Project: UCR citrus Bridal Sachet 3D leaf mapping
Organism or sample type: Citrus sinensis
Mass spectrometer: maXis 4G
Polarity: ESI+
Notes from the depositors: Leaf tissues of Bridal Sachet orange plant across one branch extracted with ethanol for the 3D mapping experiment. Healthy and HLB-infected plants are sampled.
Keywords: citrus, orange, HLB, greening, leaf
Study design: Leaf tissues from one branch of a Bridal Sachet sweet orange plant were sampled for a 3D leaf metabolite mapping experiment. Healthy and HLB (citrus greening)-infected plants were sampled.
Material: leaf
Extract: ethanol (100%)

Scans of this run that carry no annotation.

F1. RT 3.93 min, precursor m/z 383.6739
mass;Height
153.081;12
159.082;15
184.961;14
239.073;15
246.086;13
337.089;15
368.666;13
374.662;21
381.089;12
383.675;100

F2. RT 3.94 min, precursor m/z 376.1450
mass;Height
97.067;12
130.061;31
287.922;14
291.069;14
297.118;15
298.117;19
346.068;16
373.089;15
374.155;15
376.149;100

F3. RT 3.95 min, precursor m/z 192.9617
mass;Height
142.001;11
173.952;8
174.949;47
175.953;22
176.080;9
176.910;12
176.946;9
190.963;12
192.962;100

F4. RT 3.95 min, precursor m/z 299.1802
mass;Height
83.072;9
162.998;7
207.152;8
237.965;8
257.238;7
297.167;15
299.178;100

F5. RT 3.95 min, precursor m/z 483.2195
mass;Height
191.136;14
215.179;12
231.052;19
235.139;12
266.096;16
323.067;12
325.026;11
371.091;12
389.114;12
483.215;100

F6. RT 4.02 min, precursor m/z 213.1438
mass;Height
84.960;24
119.084;11
135.114;9
144.061;15
151.057;11
152.118;14
164.990;11
195.121;18
203.936;7
213.141;100

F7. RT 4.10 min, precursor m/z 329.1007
mass;Height
145.030;11
147.045;8
177.056;7
207.061;8
222.015;8
285.071;20
296.040;8
296.069;13
299.050;9
329.096;100

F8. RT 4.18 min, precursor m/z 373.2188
mass;Height
206.024;5
210.098;6
224.079;10
250.104;5
269.034;6
283.906;6
305.114;8
345.666;5
371.240;8
373.218;100

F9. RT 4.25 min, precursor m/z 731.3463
mass;Height
139.074;11
174.135;11
207.063;24
221.077;16
449.172;13
481.049;15
569.308;14
580.409;14
634.196;11
731.346;100

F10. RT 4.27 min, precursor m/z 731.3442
mass;Height
110.074;7
119.087;10
166.047;7
173.131;8
221.077;8
248.104;7
290.071;7
569.285;8
729.326;7
731.344;100

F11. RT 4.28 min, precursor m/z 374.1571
mass;Height
189.003;13
192.072;16
223.082;17
252.093;22
269.102;23
295.125;14
318.099;28
325.076;14
325.120;100
333.113;19

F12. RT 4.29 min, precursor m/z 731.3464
mass;Height
123.115;14
135.123;11
269.170;15
271.183;16
347.076;17
349.241;13
374.160;15
409.252;16
569.282;25
731.339;100

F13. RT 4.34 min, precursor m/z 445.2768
mass;Height
115.072;3
137.136;4
323.004;4
355.068;3
355.853;3
387.120;3
401.220;4
426.308;6
443.259;11
445.273;100

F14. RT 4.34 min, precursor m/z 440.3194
mass;Height
115.073;16
117.091;100
149.035;12
175.129;18
191.126;12
233.168;18
241.072;11
303.110;11
405.270;14
440.317;48

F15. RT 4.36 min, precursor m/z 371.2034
mass;Height
176.994;7
177.050;8
207.117;10
220.099;11
236.101;13
237.084;8
292.124;8
318.865;7
360.076;7
371.204;100

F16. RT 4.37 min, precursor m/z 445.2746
mass;Height
97.033;2
117.085;2
193.120;2
284.015;1
309.235;1
330.654;2
367.269;1
426.313;2
443.251;2
445.276;100

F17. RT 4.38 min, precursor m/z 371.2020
mass;Height
202.959;10
273.035;7
280.951;10
286.057;10
299.078;9
326.650;12
341.692;7
354.037;9
369.221;10
371.199;100

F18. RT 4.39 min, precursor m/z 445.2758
mass;Height
147.068;2
245.995;2
327.924;2
329.175;2
355.901;3
425.224;2
426.313;2
426.718;2
443.255;5
445.274;100

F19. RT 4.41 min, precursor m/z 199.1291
mass;Height
79.054;8
81.030;100
99.041;11
111.040;24
126.088;11
128.953;10
133.978;11
139.071;52
158.001;8
177.004;9

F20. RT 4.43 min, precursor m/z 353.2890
mass;Height
85.064;100
86.068;22
87.079;10
93.017;6
102.053;8
103.073;13
177.148;42
178.149;9
184.098;7
337.260;10

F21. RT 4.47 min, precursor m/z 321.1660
mass;Height
101.061;94
115.076;76
130.997;88
146.994;79
174.047;97
195.057;76
204.046;100
219.090;76
229.106;82
270.089;100

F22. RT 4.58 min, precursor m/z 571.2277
mass;Height
117.068;7
127.039;3
159.114;23
160.117;6
177.124;5
323.172;19
324.177;7
569.247;3
569.290;19
571.227;100

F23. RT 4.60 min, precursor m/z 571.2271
mass;Height
117.069;10
159.115;40
160.118;10
177.126;13
323.174;22
436.684;6
526.501;9
569.224;6
569.290;71
571.231;100

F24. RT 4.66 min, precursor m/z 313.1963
mass;Height
85.061;5
97.064;7
149.072;8
165.113;7
263.010;7
266.928;5
284.173;6
305.170;7
311.187;13
313.198;100

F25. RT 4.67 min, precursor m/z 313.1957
mass;Height
85.045;3
102.091;3
113.128;2
149.058;9
183.068;2
183.097;10
281.083;3
286.934;3
311.183;5
313.197;100

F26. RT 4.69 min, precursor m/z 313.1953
mass;Height
111.114;3
136.083;5
159.139;3
175.151;4
202.109;4
216.119;3
228.136;4
267.056;4
287.140;4
313.196;100

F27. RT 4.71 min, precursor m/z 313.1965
mass;Height
113.096;8
124.120;7
149.062;12
170.067;8
182.117;7
183.106;7
254.063;9
284.183;8
304.176;7
313.196;100

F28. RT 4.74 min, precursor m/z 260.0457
mass;Height
186.028;26
195.031;44
196.031;15
223.060;25
224.063;100
225.044;80
226.043;53
227.023;27
227.046;37
260.046;46

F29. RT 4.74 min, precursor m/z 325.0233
mass;Height
130.982;11
148.988;27
167.004;14
224.990;13
297.029;39
303.039;12
315.041;100
316.045;18
317.024;21
325.024;56

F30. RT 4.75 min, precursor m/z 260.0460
mass;Height
167.004;12
186.030;21
195.032;38
209.011;14
223.064;36
224.065;51
225.044;100
226.042;77
227.025;27
260.044;40

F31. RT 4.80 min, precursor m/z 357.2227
mass;Height
127.077;5
136.002;8
217.164;5
225.040;6
235.021;6
237.080;6
282.047;6
329.071;11
344.086;12
357.221;100

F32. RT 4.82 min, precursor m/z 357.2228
mass;Height
207.113;10
277.216;8
286.035;8
311.009;12
311.052;10
327.024;10
327.068;9
329.058;20
355.260;10
357.224;100

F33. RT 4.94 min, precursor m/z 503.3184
mass;Height
249.029;4
287.151;4
310.861;4
331.225;3
460.812;3
463.104;4
480.080;3
484.368;4
501.322;12
503.316;100

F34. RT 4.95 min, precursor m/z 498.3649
mass;Height
115.064;18
117.091;76
173.115;22
175.133;71
176.134;19
233.176;52
291.207;24
463.331;25
483.349;43
498.361;100

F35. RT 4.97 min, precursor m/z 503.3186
mass;Height
117.090;6
121.075;3
175.130;3
212.092;2
233.174;7
412.016;2
483.372;6
484.356;3
501.289;8
503.317;100

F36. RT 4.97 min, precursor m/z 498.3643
mass;Height
115.074;66
117.095;90
175.130;100
289.206;26
305.028;24
338.956;27
349.257;25
375.093;25
408.859;30
466.308;24

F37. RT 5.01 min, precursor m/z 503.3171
mass;Height
117.083;3
140.057;3
164.963;3
166.086;3
336.173;3
378.759;3
385.079;3
395.219;3
501.306;5
503.315;100

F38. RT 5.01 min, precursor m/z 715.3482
mass;Height
89.058;9
135.117;9
287.069;9
290.073;10
351.227;9
383.124;10
391.251;9
535.162;10
713.441;12
715.355;100

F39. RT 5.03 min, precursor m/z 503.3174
mass;Height
205.088;9
261.108;9
263.159;7
281.102;9
316.995;7
391.095;10
421.036;9
501.274;11
501.303;8
503.315;100

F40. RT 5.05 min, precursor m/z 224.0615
mass;Height
107.085;39
130.078;39
149.022;66
171.114;58
173.049;34
177.049;77
207.029;82
207.139;45
209.011;100
224.061;44

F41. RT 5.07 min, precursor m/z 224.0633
mass;Height
149.022;42
151.038;14
177.054;100
178.059;17
180.966;12
187.087;12
190.999;12
207.031;26
209.013;30
224.062;29

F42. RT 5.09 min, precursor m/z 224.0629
mass;Height
105.009;6
149.022;100
167.023;6
171.027;6
177.024;7
177.053;70
178.054;7
191.000;12
207.028;6
209.013;13

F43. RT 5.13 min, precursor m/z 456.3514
mass;Height
117.088;59
118.097;14
175.132;60
207.161;13
233.174;25
263.054;15
439.317;28
440.327;14
448.536;18
456.352;100

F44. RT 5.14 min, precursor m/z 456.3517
mass;Height
117.090;53
175.134;100
233.170;21
265.193;17
291.213;18
337.238;18
390.659;19
439.324;24
440.332;35
454.334;21

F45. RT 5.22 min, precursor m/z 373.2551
mass;Height
167.027;3
169.013;9
195.026;3
327.042;8
330.032;7
332.105;4
345.055;14
347.083;4
350.113;4
373.253;100

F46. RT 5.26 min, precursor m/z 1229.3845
mass;Height
395.072;16
396.074;3
410.095;5
425.120;100
426.122;20
427.126;4
827.251;26
828.255;10
829.256;3

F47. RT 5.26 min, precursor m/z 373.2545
mass;Height
169.010;3
197.004;4
277.076;3
314.083;2
327.046;10
329.065;2
330.032;3
345.059;14
360.094;2
373.254;100

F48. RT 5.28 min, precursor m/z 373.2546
mass;Height
197.006;4
302.041;4
312.028;2
314.072;3
327.049;5
344.084;3
345.057;21
360.086;3
371.242;5
373.255;100

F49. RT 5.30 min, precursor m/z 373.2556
mass;Height
169.018;2
299.054;2
327.049;6
329.073;2
330.041;2
345.061;19
346.061;2
360.087;4
371.245;3
373.255;100

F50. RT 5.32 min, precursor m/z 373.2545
mass;Height
149.053;4
259.952;3
303.173;4
317.064;3
327.051;6
329.053;4
342.060;5
345.058;5
371.235;10
373.255;100

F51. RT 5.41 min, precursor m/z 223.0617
mass;Height
99.042;27
118.991;17
132.955;20
151.042;21
165.130;18
172.066;23
182.948;16
195.001;33
209.010;41
223.062;100

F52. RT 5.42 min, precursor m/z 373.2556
mass;Height
131.049;7
210.009;5
264.295;7
296.939;7
316.997;6
329.068;6
343.154;10
357.281;9
371.231;25
373.253;100

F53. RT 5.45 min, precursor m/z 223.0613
mass;Height
134.042;17
142.993;17
149.007;16
191.004;18
192.000;7
192.016;13
209.009;20
210.014;12
211.016;9
223.063;100

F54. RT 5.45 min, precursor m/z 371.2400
mass;Height
258.092;7
317.003;6
317.102;5
327.107;5
332.119;6
343.065;6
345.994;7
351.260;6
369.222;18
371.240;100

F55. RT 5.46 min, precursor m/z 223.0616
mass;Height
173.984;23
195.017;26
196.981;23
198.011;29
204.990;39
208.031;46
208.103;27
209.008;50
210.999;26
223.063;100

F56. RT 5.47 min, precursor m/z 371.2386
mass;Height
123.117;7
147.062;4
269.085;5
274.103;4
282.956;5
293.129;4
335.145;4
344.082;4
369.229;5
371.237;100

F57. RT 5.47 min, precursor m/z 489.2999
mass;Height
137.053;8
155.028;8
160.008;10
225.121;9
255.157;7
279.036;7
359.189;7
371.294;7
426.144;7
489.299;100

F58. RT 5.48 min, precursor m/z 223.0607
mass;Height
122.104;46
196.972;29
197.019;33
200.085;38
204.992;28
207.033;46
207.157;35
209.010;65
211.004;26
223.063;100

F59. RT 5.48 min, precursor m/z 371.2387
mass;Height
222.151;5
234.963;4
261.039;4
308.178;8
315.020;5
317.955;4
325.069;4
336.082;4
347.098;4
371.238;100

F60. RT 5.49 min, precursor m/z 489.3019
mass;Height
144.075;15
147.004;13
177.093;10
205.020;10
255.011;10
305.020;10
319.178;11
349.064;13
487.331;13
489.305;100

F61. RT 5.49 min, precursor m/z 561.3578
mass;Height
133.091;6
300.949;5
336.921;8
373.153;6
381.186;6
388.247;6
428.677;6
540.511;6
559.343;30
561.365;100

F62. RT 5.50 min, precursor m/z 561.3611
mass;Height
237.108;4
245.115;4
263.201;4
290.979;5
372.251;4
378.099;4
481.215;4
516.955;5
559.333;11
561.360;100

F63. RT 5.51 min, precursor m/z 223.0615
mass;Height
108.094;23
118.986;24
140.983;19
159.965;17
190.997;22
198.978;18
207.027;20
209.011;28
219.041;34
223.060;100

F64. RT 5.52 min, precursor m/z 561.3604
mass;Height
123.114;4
196.879;3
244.153;3
277.024;3
357.025;4
434.176;3
541.407;4
558.415;5
559.354;7
561.362;100

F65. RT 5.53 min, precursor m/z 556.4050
mass;Height
115.074;14
117.095;10
175.130;17
176.128;17
233.172;20
255.132;9
292.180;10
413.190;10
489.153;12
556.405;100

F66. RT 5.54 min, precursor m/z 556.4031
mass;Height
99.071;32
117.090;100
175.131;76
255.089;30
355.033;33
409.293;28
414.809;32
444.992;29
447.255;31
539.378;43

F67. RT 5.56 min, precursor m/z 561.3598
mass;Height
124.083;3
163.083;3
169.019;3
406.346;3
510.003;3
517.197;3
528.457;3
547.324;3
559.351;6
561.360;100

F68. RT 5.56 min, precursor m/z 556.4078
mass;Height
115.075;73
117.087;30
171.098;24
175.134;100
255.074;32
289.174;21
299.066;30
337.117;21
420.022;25
556.401;76

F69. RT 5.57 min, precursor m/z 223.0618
mass;Height
106.036;33
149.130;33
151.023;23
190.996;30
194.993;23
207.028;24
209.015;48
215.007;31
218.007;29
223.061;100

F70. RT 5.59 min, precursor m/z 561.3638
mass;Height
173.152;13
177.135;12
308.089;10
326.072;17
351.077;9
411.168;15
434.106;10
517.198;30
536.936;11
561.358;100

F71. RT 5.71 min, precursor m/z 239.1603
mass;Height
87.081;9
135.083;11
150.017;6
152.953;8
157.096;8
202.997;6
213.145;7
225.048;8
233.874;7
239.159;100

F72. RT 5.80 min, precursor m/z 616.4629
mass;Height
117.089;48
121.065;19
175.132;66
233.175;46
323.146;19
519.420;21
534.172;21
599.439;38
600.437;33
616.468;100

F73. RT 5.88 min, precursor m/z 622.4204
mass;Height
133.085;7
288.095;7
319.229;9
331.210;7
456.913;7
547.035;7
597.037;8
619.137;6
620.437;18
622.423;100

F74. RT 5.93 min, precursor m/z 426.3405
mass;Height
101.094;29
117.091;100
159.140;16
175.132;73
233.172;40
291.223;21
329.063;11
409.313;87
410.334;16
426.337;67

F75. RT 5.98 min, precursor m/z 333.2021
mass;Height
146.041;6
149.061;10
159.070;7
177.960;6
198.980;5
219.984;6
243.124;7
285.134;6
309.003;5
333.200;100

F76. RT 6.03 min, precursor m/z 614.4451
mass;Height
115.076;38
117.090;94
175.129;100
233.174;38
264.081;36
291.218;44
325.114;36
365.060;56
434.097;39
614.453;71

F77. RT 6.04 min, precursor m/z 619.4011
mass;Height
175.107;6
178.023;9
367.030;7
463.107;6
543.054;9
568.315;6
573.150;7
576.388;7
617.393;20
619.400;100

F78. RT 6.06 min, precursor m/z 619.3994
mass;Height
115.064;5
266.924;5
277.216;4
291.934;4
292.216;4
438.087;4
451.093;5
616.459;13
617.393;7
619.403;100

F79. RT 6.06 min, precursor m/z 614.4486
mass;Height
99.077;19
117.088;24
175.128;18
230.003;31
233.160;15
289.228;15
337.802;28
398.989;21
496.844;16
614.450;100

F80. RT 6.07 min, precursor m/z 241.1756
mass;Height
81.030;100
139.072;51
140.075;8
142.055;9
153.086;49
163.079;9
170.019;8
183.134;28
184.141;11
241.176;17

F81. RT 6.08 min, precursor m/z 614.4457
mass;Height
117.091;26
233.181;15
335.255;24
349.256;15
430.965;20
473.097;15
516.880;15
546.211;20
590.049;15
614.452;100

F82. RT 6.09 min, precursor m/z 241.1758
mass;Height
81.032;100
99.038;8
139.070;12
142.059;27
153.086;23
154.092;6
164.082;6
183.137;22
223.057;6
225.050;10

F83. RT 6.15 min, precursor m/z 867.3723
mass;Height
155.074;5
217.012;7
453.099;7
453.162;100
454.171;38
455.142;8
455.179;11
601.172;6
609.026;5
707.263;5

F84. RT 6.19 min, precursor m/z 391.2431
mass;Height
95.083;9
133.085;9
257.031;11
313.066;9
316.044;12
346.061;11
357.093;10
359.075;9
389.120;71
391.245;100

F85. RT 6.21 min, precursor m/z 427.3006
mass;Height
81.031;30
126.027;47
137.056;12
139.071;40
167.104;22
225.089;13
225.147;100
301.157;11
321.245;12
425.241;10

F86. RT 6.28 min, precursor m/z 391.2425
mass;Height
141.124;7
190.897;9
282.072;9
289.060;10
331.927;10
340.218;8
341.066;9
359.080;13
389.127;50
391.245;100

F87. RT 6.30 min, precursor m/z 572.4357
mass;Height
194.994;16
199.123;12
336.006;18
349.171;14
358.058;14
416.799;11
470.210;12
526.497;19
555.412;12
572.432;100

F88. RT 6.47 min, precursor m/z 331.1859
mass;Height
160.998;100
197.929;96
203.018;69
222.139;92
276.880;62
285.184;69

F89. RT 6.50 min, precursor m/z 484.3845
mass;Height
117.088;48
217.184;21
233.169;25
275.219;17
291.215;21
467.360;32
468.353;23
481.288;22
482.261;16
484.387;100

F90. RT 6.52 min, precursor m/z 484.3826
mass;Height
117.093;58
175.132;77
217.179;14
233.165;26
397.092;20
398.072;14
464.702;15
467.355;63
468.375;28
484.380;100

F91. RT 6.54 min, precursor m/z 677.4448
mass;Height
101.053;5
115.036;6
117.088;5
121.098;4
175.132;5
233.192;6
675.367;8
675.418;9
675.465;5
677.444;100

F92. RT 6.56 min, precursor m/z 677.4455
mass;Height
117.091;6
233.094;8
271.060;11
307.242;11
403.179;10
423.182;11
511.006;8
607.266;7
675.428;17
677.451;100

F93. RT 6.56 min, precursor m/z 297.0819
mass;Height
178.128;22
208.003;21
210.014;21
225.044;72
248.986;44
251.179;20
265.019;48
266.999;91
281.054;70
283.029;100

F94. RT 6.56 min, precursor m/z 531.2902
mass;Height
133.083;27
215.086;14
311.136;18
355.870;15
512.737;16
515.355;15
528.419;15
529.253;17
529.325;16
531.289;100

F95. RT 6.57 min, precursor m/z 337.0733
mass;Height
130.979;3
135.047;3
152.082;5
195.033;3
226.069;3
227.057;3
228.039;7
230.021;4
300.064;3
337.074;100

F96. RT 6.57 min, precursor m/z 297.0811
mass;Height
209.010;12
225.041;42
227.023;18
265.018;14
266.997;68
281.050;26
282.047;15
283.027;100
285.026;12
297.078;13

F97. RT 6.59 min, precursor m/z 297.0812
mass;Height
194.995;13
225.042;36
227.020;13
248.982;18
265.016;15
266.997;53
267.999;14
281.049;53
283.028;100
284.028;18

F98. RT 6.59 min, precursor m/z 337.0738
mass;Height
196.028;3
225.059;5
226.052;3
227.033;3
227.067;3
229.015;4
260.985;3
284.014;3
297.083;3
337.073;100

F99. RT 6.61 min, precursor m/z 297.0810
mass;Height
225.044;38
226.042;19
248.989;27
265.015;27
266.998;100
281.045;47
283.030;93
284.029;37
285.031;22
297.083;36

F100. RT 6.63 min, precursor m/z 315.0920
mass;Height
207.032;18
223.062;53
225.042;100
226.042;18
227.034;11
281.048;14
298.063;12
299.058;49
300.054;20
300.071;20

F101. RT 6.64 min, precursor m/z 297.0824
mass;Height
225.043;75
237.105;58
237.147;41
240.913;42
265.012;47
267.000;69
281.299;41
283.030;100
284.092;48
297.079;56

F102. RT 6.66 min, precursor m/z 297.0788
mass;Height
167.069;51
204.023;88
241.026;41
250.060;59
267.999;43
271.042;51
271.069;47
279.229;69
281.045;100
290.186;61

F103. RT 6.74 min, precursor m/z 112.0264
mass;Height
75.010;12
93.019;34
99.014;10
109.013;12
112.027;100

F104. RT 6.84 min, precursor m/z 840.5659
mass;Height
133.084;69
216.110;23
237.131;22
264.870;27
555.331;21
721.043;25
723.030;23
823.533;21
824.571;33
840.572;100

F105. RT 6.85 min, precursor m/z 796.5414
mass;Height
155.075;47
283.174;41
409.287;73
473.000;42
483.246;34
490.840;37
547.031;46
779.508;73
793.414;63
796.532;100

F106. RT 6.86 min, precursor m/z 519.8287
mass;Height
89.057;70
133.086;100
144.078;35
177.111;43
221.135;27
254.141;76
259.205;26
276.161;38
349.177;31
519.823;73

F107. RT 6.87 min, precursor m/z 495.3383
mass;Height
89.058;64
133.085;29
177.105;22
230.077;14
348.180;18
348.225;22
371.061;14
393.198;14
487.316;18
493.312;100

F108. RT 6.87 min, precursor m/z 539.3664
mass;Height
89.056;31
133.085;40
188.099;36
243.148;34
254.145;49
259.200;35
265.161;37
530.841;36
533.328;52
537.330;100

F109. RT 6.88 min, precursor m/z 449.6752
mass;Height
84.044;29
130.048;61
177.029;15
243.126;8
409.156;8
411.097;9
412.156;15
412.656;9
441.167;12
449.673;100

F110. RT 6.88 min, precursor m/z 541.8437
mass;Height
133.084;100
177.112;63
210.110;89
243.149;79
254.145;67
265.141;58
276.152;55
507.499;59
520.323;41
533.329;63

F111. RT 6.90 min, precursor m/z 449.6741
mass;Height
84.047;24
130.048;41
140.015;18
255.120;17
326.209;16
369.142;18
420.169;22
433.663;16
441.656;22
449.673;100

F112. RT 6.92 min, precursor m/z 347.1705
mass;Height
89.060;15
156.032;26
192.051;15
201.043;15
228.062;13
275.156;14
291.198;14
299.172;12
305.997;14
347.169;100

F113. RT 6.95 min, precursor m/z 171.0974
mass;Height
118.909;8
121.035;10
121.118;14
126.026;15
130.007;15
153.093;9
156.075;9
162.071;12
165.007;16
171.098;100

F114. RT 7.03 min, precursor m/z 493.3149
mass;Height
246.987;11
347.867;7
382.149;8
399.702;8
401.489;9
427.163;8
473.290;9
490.818;9
491.292;12
493.309;100

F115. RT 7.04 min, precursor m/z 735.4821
mass;Height
267.151;9
349.246;10
525.007;10
530.958;9
572.195;10
647.817;14
665.127;10
667.460;10
731.523;12
735.481;100

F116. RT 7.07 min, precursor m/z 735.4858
mass;Height
90.063;11
131.086;11
173.142;11
307.177;8
377.209;9
395.051;8
504.336;8
621.849;8
733.478;10
735.484;100

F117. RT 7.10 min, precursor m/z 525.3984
mass;Height
101.085;9
102.069;8
175.133;8
233.169;10
275.161;100
276.163;8
293.055;10
314.198;13
519.611;11
522.811;12

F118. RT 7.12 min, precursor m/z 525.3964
mass;Height
102.097;9
117.090;41
151.114;10
175.132;15
176.148;10
275.161;100
276.174;9
287.111;11
316.112;10
396.691;10
